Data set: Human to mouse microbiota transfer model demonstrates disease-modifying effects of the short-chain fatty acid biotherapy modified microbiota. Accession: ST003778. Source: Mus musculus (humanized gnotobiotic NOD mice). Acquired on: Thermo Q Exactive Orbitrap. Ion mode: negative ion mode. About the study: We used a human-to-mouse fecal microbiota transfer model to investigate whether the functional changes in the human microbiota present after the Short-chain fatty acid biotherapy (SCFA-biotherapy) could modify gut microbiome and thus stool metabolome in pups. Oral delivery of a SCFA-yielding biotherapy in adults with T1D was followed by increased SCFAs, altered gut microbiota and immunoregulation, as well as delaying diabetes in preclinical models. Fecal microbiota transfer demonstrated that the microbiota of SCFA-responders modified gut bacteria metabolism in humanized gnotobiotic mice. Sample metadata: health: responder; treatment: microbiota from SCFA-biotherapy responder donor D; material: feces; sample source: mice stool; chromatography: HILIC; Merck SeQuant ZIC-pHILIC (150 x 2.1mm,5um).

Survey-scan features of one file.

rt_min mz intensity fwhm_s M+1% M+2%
18.65 248.0410 3.2e5 13 - -
18.67 279.0178 1.3e6 17 12 6
18.67 111.0086 7.7e5 18 - -
18.68 260.0409 6.6e5 22 - -
18.68 278.0516 4.3e5 28 - -
18.68 129.0192 4.1e5 18 - -
18.70 220.9760 1.3e6 25 8 -
18.70 301.0230 7.9e5 14 11 -
18.70 182.9967 7.3e5 12 - -
18.71 88.9879 5.6e5 15 - -
18.71 198.9916 3.5e5 15 - -
18.71 465.1146 3.2e5 18 - -
18.71 134.9159 3.2e5 18 - -
18.73 118.9419 3.1e6 19 - -
18.73 136.9399 4.6e5 20 - -
18.74 216.9091 1.4e6 15 - -
18.74 222.9916 5.3e5 18 - -
18.74 294.9932 3.7e5 15 - -
18.74 180.9423 3.4e5 19 - -
18.74 288.9870 3.2e5 8 - -
18.76 196.9232 9.0e5 8 - -
18.76 208.9760 3.5e5 13 - -
18.77 152.9175 1.3e6 20 - -
18.77 98.9557 1.2e6 16 - -
18.77 157.0140 6.6e5 19 - -
18.77 235.0458 5.7e5 15 - -
18.77 549.2958 4.3e5 13 33 -
18.77 234.9916 3.9e5 17 - -
18.79 285.0281 4.3e5 16 - -
18.80 264.0182 3.1e5 20 - -
18.82 158.9343 4.6e5 27 - -
18.83 96.9694 7.9e5 17 - -
18.83 253.0021 3.7e5 12 - -
18.83 147.0298 3.4e5 14 - -
18.83 355.0335 3.2e5 13 - -
18.85 291.0180 3.1e5 14 - -
19.00 591.3063 3.1e5 14 - -
19.02 160.9529 4.3e5 12 - -
19.03 96.9696 7.0e5 35 - -
19.08 238.9867 4.5e5 20 7 -
19.10 349.1614 7.6e5 20 17 -
19.13 317.0512 1.1e6 20 15 -
19.13 344.0734 9.5e5 18 15 -
19.14 381.1082 4.7e5 20 - -
19.16 390.1152 5.5e5 16 - -
19.24 210.9917 1.3e6 15 5 -
19.38 261.0073 1.8e6 21 10 4
19.41 298.0237 5.4e5 14 10 5
19.41 450.1847 3.4e5 27 24 11
19.42 254.0128 9.2e5 19 - -
19.50 96.9696 6.9e5 9 - -
19.50 317.1465 5.0e5 20 14 -
19.52 740.4937 3.2e5 146 - -
19.55 515.3274 3.3e5 150 - -
19.61 168.9812 7.1e5 13 4 -
19.63 197.0091 5.2e5 21 9 -
19.63 231.9920 3.4e5 35 8 -
19.64 514.3244 1.2e6 151 - -
19.69 302.0517 2.3e6 13 13 3
19.72 96.9696 6.4e5 4 - -
19.80 96.9696 6.4e5 6 - -
19.83 298.0238 6.1e5 10 9 4
19.83 237.0074 3.5e5 12 8 -
19.87 96.9696 6.3e5 6 - -
19.88 227.0197 5.1e5 12 10 -
19.98 234.9918 4.1e5 12 9 -
20.04 208.9761 3.7e5 13 5 7
20.09 288.0361 2.1e6 10 12 3
20.20 96.9600 1.3e6 69 - -
20.21 96.9696 5.9e5 13 - -
20.23 265.9974 5.0e5 13 12 3
20.28 261.0073 1.9e6 17 11 4
20.32 231.9920 7.0e5 18 10 -
20.36 96.9696 6.9e5 11 - -
20.42 307.1510 5.5e5 28 15 -
20.45 424.2297 2.6e6 15 20 4
20.45 362.2294 8.0e5 15 - -
20.45 303.1561 3.7e5 15 23 -
20.46 487.3053 1.2e6 136 27 35
20.51 334.0351 3.7e5 10 13 -
20.53 397.1031 7.0e5 14 - -
20.67 300.1562 3.8e5 17 16 -
20.76 399.2363 9.6e5 12 19 4
20.76 96.9696 6.0e5 11 - -
20.79 409.2201 4.2e5 12 22 -
20.81 241.0022 3.6e5 15 - -
20.83 355.2096 1.2e6 11 17 3
20.83 245.0124 7.7e5 13 11 5
20.86 344.1824 8.0e5 13 15 -
20.86 201.1356 3.8e5 16 12 -
20.89 429.2466 3.4e5 14 25 -
20.92 203.1400 9.3e5 14 11 -
20.92 351.2035 5.6e5 13 - -
20.97 381.2130 3.7e5 11 19 -
21.01 96.9696 5.2e5 6 - -
21.03 326.1719 7.1e5 23 - -
21.04 249.1455 3.5e5 13 11 -
21.06 96.9696 5.9e5 13 - -
21.06 467.2235 3.4e5 12 - -
21.08 327.2035 7.3e5 11 14 -
